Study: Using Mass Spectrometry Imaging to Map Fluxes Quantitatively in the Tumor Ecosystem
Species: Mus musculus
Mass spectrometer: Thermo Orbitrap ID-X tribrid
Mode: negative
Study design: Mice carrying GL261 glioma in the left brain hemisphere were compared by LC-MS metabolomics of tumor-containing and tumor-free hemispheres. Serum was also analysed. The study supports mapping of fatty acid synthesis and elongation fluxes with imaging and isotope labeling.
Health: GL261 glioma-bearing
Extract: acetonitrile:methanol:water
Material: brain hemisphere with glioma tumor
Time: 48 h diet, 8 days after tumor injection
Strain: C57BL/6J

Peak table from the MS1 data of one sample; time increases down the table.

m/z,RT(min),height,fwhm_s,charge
166.974,8.34,4.1e3,8,-
272.917,8.34,3.5e3,10,-
265.020,8.34,3.5e3,10,-
374.865,8.34,3.1e3,11,-
187.025,8.34,2.2e3,11,-
156.939,8.34,1.9e3,10,-
196.885,8.34,1.8e3,10,-
116.071,8.34,1.8e3,17,-
94.990,8.37,2.4e4,29,-
175.960,8.37,1.2e4,11,-
96.970,8.37,1.1e4,48,-
176.926,8.37,6.6e3,8,-
350.909,8.37,6.3e3,8,-
173.494,8.37,6.1e3,29,-
550.826,8.37,4.0e3,10,-
626.842,8.37,3.1e3,29,-
274.929,8.37,1.9e3,9,-
538.858,8.37,1.5e3,11,-
702.852,8.40,5.7e3,32,-
94.979,8.40,3.7e3,8,-
702.841,8.40,3.6e3,23,-
93.019,8.40,3.3e3,9,-
115.003,8.40,3.1e3,8,-
184.985,8.40,2.2e3,11,-
342.939,8.43,1.6e4,8,-
138.935,8.43,1.1e4,17,-
158.950,8.43,9.8e3,17,-
550.833,8.43,6.8e3,54,-
726.787,8.43,4.8e3,11,-
174.949,8.43,3.2e3,11,-
203.020,8.43,3.0e3,10,-
360.950,8.43,2.8e3,10,-
121.029,8.43,2.6e3,15,-
254.923,8.43,2.2e3,8,-
106.965,8.43,2.0e3,17,-
625.860,8.43,1.7e3,21,-
97.041,8.43,1.6e3,11,-
116.035,8.43,1.4e3,19,-
156.943,8.46,2.8e4,15,-
157.949,8.46,1.1e4,36,-
726.798,8.46,7.9e3,36,-
80.963,8.46,4.6e3,19,-
75.962,8.46,4.3e3,17,-
92.025,8.46,3.5e3,15,-
230.914,8.46,2.9e3,31,-
158.925,8.46,2.3e3,31,-
281.051,8.46,1.8e3,10,-
256.947,8.46,1.6e3,32,-
638.814,8.46,1.5e3,29,-
526.864,8.46,1.5e3,34,-
626.833,8.46,1.5e3,19,-
214.937,8.50,1.3e4,282,1
128.035,8.50,9.3e3,13,-
85.029,8.50,7.7e3,10,-
104.043,8.50,7.4e3,11,-
129.019,8.50,5.4e3,6,-
374.866,8.50,4.2e3,50,-
75.009,8.50,3.2e3,21,-
205.035,8.50,3.0e3,10,-
372.890,8.50,2.8e3,34,-
74.025,8.50,2.7e3,23,-
121.041,8.50,2.6e3,21,-
200.953,8.50,2.3e3,17,-
538.859,8.50,1.9e3,23,-
275.018,8.50,1.9e3,8,-
78.967,8.50,1.8e3,36,-
442.018,8.53,2.7e4,9,1
350.914,8.53,2.2e4,32,-
111.007,8.53,1.1e4,9,-
94.989,8.53,3.4e3,19,-
162.982,8.53,2.3e3,11,-
142.051,8.53,1.6e3,13,-
87.045,8.53,1.5e3,21,-
85.029,8.56,8.9e3,13,-
366.984,8.56,7.4e3,9,-
617.983,8.56,4.3e3,9,-
604.072,8.56,4.0e3,9,1
147.030,8.56,4.0e3,9,-
93.000,8.56,3.5e3,29,-
604.065,8.56,3.1e3,9,-
388.868,8.56,1.7e3,23,-
760.894,8.56,1.6e3,33,-
724.833,8.59,3.1e3,73,-
121.029,8.59,3.1e3,11,-
77.970,8.59,1.8e3,19,-
96.009,8.59,1.6e3,19,-
116.035,8.59,1.5e3,17,-
184.955,8.59,1.5e3,15,-
116.928,8.62,2.6e4,9,-
101.024,8.62,1.1e4,9,-
158.950,8.62,8.1e3,31,-
90.971,8.62,4.2e3,58,-
102.056,8.62,3.1e3,25,-
263.041,8.62,1.9e3,11,-
196.915,8.62,1.5e3,25,-
175.025,8.65,7.4e3,10,-
88.040,8.65,6.4e3,11,-
75.962,8.65,4.2e3,8,-
118.918,8.65,2.9e3,40,-
233.030,8.65,2.2e3,13,-
